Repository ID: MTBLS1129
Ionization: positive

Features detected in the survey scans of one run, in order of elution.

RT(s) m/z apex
201 940.299 3.5e3
201 271.920 2.7e3
201 905.915 2.4e3
202 282.907 3.5e3
202 465.552 3.5e3
202 697.823 2.5e3
202 147.035 2.4e3
202 257.979 7.1e3
202 939.958 6.0e3
202 779.884 3.0e3
202 942.389 8.4e3
202 940.067 6.1e3
202 940.178 5.1e3
202 641.247 4.1e3
202 257.135 3.9e3
202 203.033 2.4e3
203 888.003 2.3e3
203 998.685 6.4e3
204 998.749 6.8e3
204 991.123 4.8e3
204 998.872 4.6e3
204 830.354 2.4e3
204 463.141 1.1e4
204 377.182 8.4e3
204 126.127 8.0e3
204 431.194 5.1e3
204 526.129 4.6e3
204 389.209 3.9e3
204 447.387 3.7e3
204 532.144 2.7e3
204 268.087 2.1e3
205 855.375 1.3e4
205 881.225 2.5e3
205 859.363 2.2e3
205 933.120 4.0e3
205 932.999 4.6e3
205 586.780 2.5e3
205 586.527 2.3e3
206 203.063 1.1e4
206 805.787 2.1e3
206 805.387 4.1e3
206 805.589 3.7e3
206 805.184 3.4e3
207 873.941 5.4e3
207 805.379 3.8e3
207 595.615 2.5e3
207 842.602 2.1e3
207 145.006 2.1e3
207 707.950 6.3e3
207 220.023 2.3e3
207 165.046 3.8e3
207 363.169 2.3e3
208 90.526 4.4e3
208 145.001 2.2e3
208 249.918 2.2e3
209 232.927 9.4e3
209 257.975 7.1e3
209 304.248 1.2e4
210 284.057 3.2e3
210 203.033 2.3e3
210 331.210 9.3e3
210 230.889 2.1e3
210 262.073 5.2e3
211 257.979 7.0e3
211 98.984 4.7e3
211 183.077 3.5e3
211 177.952 2.8e3
211 205.060 2.5e3
211 151.035 6.8e3
211 100.112 3.5e3
211 239.966 1.1e4
211 758.568 3.0e3
212 118.122 7.2e3
212 176.554 3.4e3
212 256.954 3.2e3
212 599.380 2.0e3
213 171.149 9.9e3
213 249.915 2.4e3
213 258.130 2.1e3
213 218.974 2.8e3
213 271.913 2.6e3
213 220.023 2.1e3
214 712.380 4.8e3
214 919.653 3.3e3
214 648.768 9.8e3
214 920.150 7.2e3
214 919.901 6.4e3
214 629.792 4.2e3
214 920.653 3.2e3
214 929.388 3.1e3
214 640.780 2.8e3
214 910.416 2.5e3
214 667.739 2.4e3
214 369.843 2.2e3
214 916.155 2.2e3
214 842.811 2.1e3
214 910.663 2.1e3
214 743.712 2.1e3
214 554.261 3.9e3
214 535.288 3.0e3
